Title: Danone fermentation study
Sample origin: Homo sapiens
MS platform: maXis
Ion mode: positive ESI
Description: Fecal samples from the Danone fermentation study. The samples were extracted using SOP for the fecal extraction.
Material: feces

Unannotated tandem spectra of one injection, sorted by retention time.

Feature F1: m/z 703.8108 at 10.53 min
<pre>
{87.0432, 38.26}
{117.0895, 44.31}
{244.1678, 24.85}
{305.8719, 24.18}
{365.1348, 100.00}
{438.2876, 24.07}
{505.3341, 24.63}
{679.4628, 27.22}
{680.4598, 25.76}
{703.8145, 29.81}
</pre>

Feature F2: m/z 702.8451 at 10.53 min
<pre>
{87.0427, 46.02}
{247.8292, 45.63}
{302.2052, 44.70}
{305.8736, 47.31}
{365.1344, 100.00}
{447.2905, 51.56}
{467.3094, 45.63}
{505.3323, 43.24}
{679.4589, 67.72}
{699.4738, 91.11}
</pre>

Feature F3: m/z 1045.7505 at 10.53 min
<pre>
{87.0421, 55.77}
{505.3366, 42.05}
{563.3708, 38.32}
{621.4215, 45.17}
{737.5079, 37.37}
{911.6281, 45.79}
{1042.7567, 36.45}
{1043.2687, 33.02}
{1044.2249, 70.43}
{1045.7394, 100.00}
</pre>

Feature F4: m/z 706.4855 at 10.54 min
<pre>
{87.0429, 2.62}
{117.0901, 3.59}
{186.1227, 3.23}
{325.2198, 3.05}
{365.1354, 12.01}
{438.2901, 3.63}
{704.1569, 3.49}
{704.4960, 8.45}
{704.8348, 8.63}
{706.4868, 100.00}
</pre>

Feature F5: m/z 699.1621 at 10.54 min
<pre>
{87.0432, 54.79}
{99.0791, 49.61}
{101.0941, 48.83}
{117.0903, 100.00}
{409.2746, 49.88}
{621.4210, 53.22}
{679.4647, 49.34}
{696.1356, 77.39}
{696.4731, 80.76}
{696.8052, 47.80}
</pre>

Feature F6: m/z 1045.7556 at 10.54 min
<pre>
{87.0423, 38.27}
{203.1322, 20.57}
{621.4177, 32.78}
{679.4592, 39.51}
{795.5393, 33.00}
{853.5784, 23.22}
{1023.7068, 20.78}
{1041.7207, 19.76}
{1044.2281, 71.91}
{1045.7522, 100.00}
</pre>

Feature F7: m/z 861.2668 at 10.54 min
<pre>
{117.0906, 5.00}
{802.8900, 5.22}
{803.2213, 15.53}
{803.5581, 11.15}
{857.6714, 17.33}
{858.6762, 10.13}
{859.2776, 19.29}
{859.6151, 18.04}
{859.6910, 6.10}
{861.2675, 100.00}
</pre>

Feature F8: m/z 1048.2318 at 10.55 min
<pre>
{87.0440, 2.90}
{679.4579, 1.97}
{795.5439, 1.86}
{1044.2333, 4.31}
{1044.7246, 8.55}
{1045.2507, 17.43}
{1045.7513, 17.32}
{1046.2483, 8.12}
{1046.7085, 32.03}
{1048.2327, 100.00}
</pre>

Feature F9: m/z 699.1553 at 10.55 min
<pre>
{87.0431, 65.75}
{117.0865, 63.91}
{247.8294, 90.54}
{380.2513, 62.99}
{389.2476, 95.41}
{438.2843, 90.54}
{447.2959, 86.51}
{467.3094, 81.64}
{696.1387, 100.00}
{696.4684, 91.10}
</pre>

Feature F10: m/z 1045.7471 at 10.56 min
<pre>
{87.0425, 44.75}
{175.1320, 15.86}
{233.1706, 14.18}
{563.3823, 22.20}
{737.5031, 18.70}
{853.5876, 36.89}
{911.6259, 16.03}
{1044.2180, 38.89}
{1044.2427, 37.57}
{1045.7567, 100.00}
</pre>

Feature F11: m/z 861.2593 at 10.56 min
<pre>
{802.8852, 8.40}
{803.2245, 12.83}
{803.5515, 10.85}
{853.5793, 8.12}
{854.6002, 6.77}
{857.6683, 11.05}
{858.6696, 7.64}
{859.2747, 14.94}
{859.6249, 16.04}
{861.2639, 100.00}
</pre>

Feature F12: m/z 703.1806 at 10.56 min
<pre>
{117.0898, 72.17}
{175.1316, 50.39}
{267.1752, 50.73}
{365.1357, 100.00}
{389.2496, 39.53}
{447.2944, 58.64}
{467.3090, 45.07}
{505.3348, 45.68}
{621.4206, 52.59}
{679.4631, 41.87}
</pre>

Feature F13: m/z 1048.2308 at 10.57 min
<pre>
{679.4558, 1.90}
{737.4973, 2.85}
{853.5884, 3.92}
{1044.2264, 3.75}
{1044.7235, 6.93}
{1045.2417, 15.94}
{1045.7518, 14.29}
{1046.2517, 8.65}
{1046.7097, 23.60}
{1048.2307, 100.00}
</pre>

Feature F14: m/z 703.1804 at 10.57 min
<pre>
{117.0885, 56.05}
{325.2202, 43.92}
{365.1342, 100.00}
{409.2679, 49.10}
{438.2881, 50.34}
{447.2933, 77.69}
{496.3302, 45.75}
{505.3362, 51.90}
{621.4168, 63.57}
{679.4585, 59.42}
</pre>

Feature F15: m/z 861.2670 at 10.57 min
<pre>
{99.0791, 9.92}
{467.3021, 7.48}
{802.8902, 9.76}
{803.2177, 10.44}
{803.5566, 8.20}
{857.6549, 8.47}
{858.6658, 8.15}
{859.2850, 19.42}
{859.6100, 21.66}
{861.2623, 100.00}
</pre>

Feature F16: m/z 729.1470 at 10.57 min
<pre>
{87.0420, 13.60}
{685.4357, 100.00}
{686.4446, 60.11}
{706.1537, 43.65}
{706.4861, 52.69}
{706.8198, 30.93}
{707.1522, 14.78}
{725.4889, 15.37}
{725.8285, 12.32}
{727.4756, 23.16}
</pre>

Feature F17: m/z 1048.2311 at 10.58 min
<pre>
{87.0431, 2.28}
{563.3779, 2.16}
{737.5048, 2.56}
{1044.2209, 3.53}
{1044.7306, 5.99}
{1045.2477, 14.11}
{1045.7493, 18.99}
{1046.2484, 9.78}
{1046.7032, 16.46}
{1048.2289, 100.00}
</pre>

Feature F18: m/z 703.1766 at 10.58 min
<pre>
{117.0889, 60.21}
{247.8265, 48.41}
{267.1737, 58.35}
{365.1321, 90.04}
{380.2414, 58.11}
{467.3075, 66.06}
{496.3291, 64.99}
{505.3340, 62.84}
{621.4180, 61.91}
{679.4638, 100.00}
</pre>

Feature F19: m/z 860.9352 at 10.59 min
<pre>
{554.8707, 6.47}
{583.3949, 6.82}
{612.4116, 8.63}
{802.8940, 11.89}
{803.2146, 15.58}
{803.5428, 14.32}
{857.6730, 17.04}
{858.6727, 8.69}
{859.2847, 19.90}
{860.9305, 100.00}
</pre>

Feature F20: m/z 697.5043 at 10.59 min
<pre>
{117.0896, 100.00}
{175.1302, 50.63}
{233.1744, 48.63}
{247.8283, 81.69}
{389.2470, 50.88}
{409.2658, 59.38}
{438.2841, 61.43}
{447.2893, 61.91}
{467.3079, 46.88}
{496.3243, 49.63}
</pre>

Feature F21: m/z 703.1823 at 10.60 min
<pre>
{117.0901, 90.87}
{175.1330, 100.00}
{186.1236, 94.58}
{267.1755, 80.42}
{305.8699, 85.06}
{365.1344, 82.62}
{438.2878, 92.68}
{447.2912, 77.44}
{467.3083, 78.08}
{679.4559, 89.94}
</pre>

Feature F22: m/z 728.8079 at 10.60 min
<pre>
{685.4329, 100.00}
{686.4372, 54.15}
{706.1464, 67.63}
{706.4838, 61.91}
{706.8189, 51.56}
{707.1526, 27.51}
{725.1511, 17.76}
{725.4872, 37.52}
{725.5878, 16.91}
{726.1672, 15.86}
</pre>

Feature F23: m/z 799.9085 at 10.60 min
<pre>
{117.0898, 86.82}
{305.8722, 69.34}
{380.2439, 68.12}
{389.2495, 68.41}
{438.2872, 97.85}
{438.7930, 71.78}
{496.3282, 96.63}
{496.8300, 65.62}
{737.4900, 70.85}
{795.5400, 100.00}
</pre>

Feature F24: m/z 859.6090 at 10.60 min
<pre>
{117.0912, 34.03}
{563.3698, 37.18}
{583.3834, 34.03}
{802.8854, 79.30}
{803.2267, 53.32}
{803.5541, 43.51}
{853.5820, 37.89}
{857.5746, 37.89}
{857.6697, 62.45}
{859.6124, 100.00}
</pre>

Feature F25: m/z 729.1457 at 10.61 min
<pre>
{685.4355, 89.65}
{686.4409, 55.91}
{706.1512, 78.37}
{706.4860, 100.00}
{706.8222, 58.64}
{707.1571, 25.42}
{725.4892, 16.08}
{725.8363, 29.64}
{727.4733, 36.40}
{727.5201, 14.59}
</pre>

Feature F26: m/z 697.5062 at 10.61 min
<pre>
{99.0811, 78.86}
{117.0909, 100.00}
{267.1762, 82.18}
{305.8716, 71.29}
{380.2434, 62.70}
{389.2471, 66.65}
{438.2903, 92.09}
{438.7899, 73.58}
{467.3054, 69.63}
{496.3280, 69.29}
</pre>

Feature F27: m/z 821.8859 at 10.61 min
<pre>
{87.0425, 30.71}
{706.5026, 19.29}
{802.8962, 46.68}
{803.2217, 83.56}
{803.5571, 89.75}
{818.5908, 17.38}
{819.9034, 42.37}
{820.1721, 17.62}
{820.2275, 66.17}
{821.8882, 100.00}
</pre>

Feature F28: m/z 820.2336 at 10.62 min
<pre>
{261.1717, 29.30}
{706.4826, 33.84}
{802.8857, 68.70}
{803.5558, 68.16}
{816.0576, 84.33}
{816.5692, 100.00}
{817.0646, 39.89}
{818.0632, 37.38}
{818.5709, 38.38}
{820.2346, 83.84}
</pre>

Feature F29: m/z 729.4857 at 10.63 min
<pre>
{685.4376, 71.53}
{686.4406, 39.82}
{687.4373, 19.21}
{706.1503, 100.00}
{706.4861, 77.15}
{706.8211, 76.22}
{707.1519, 38.28}
{725.4913, 14.20}
{726.1719, 12.57}
{727.4713, 42.43}
</pre>

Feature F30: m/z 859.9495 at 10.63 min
<pre>
{99.0785, 47.52}
{389.2459, 36.96}
{525.3483, 39.61}
{795.5495, 41.25}
{802.8931, 43.24}
{803.2217, 78.55}
{803.5539, 91.44}
{853.5822, 38.62}
{857.6737, 100.00}
{859.9432, 62.72}
</pre>
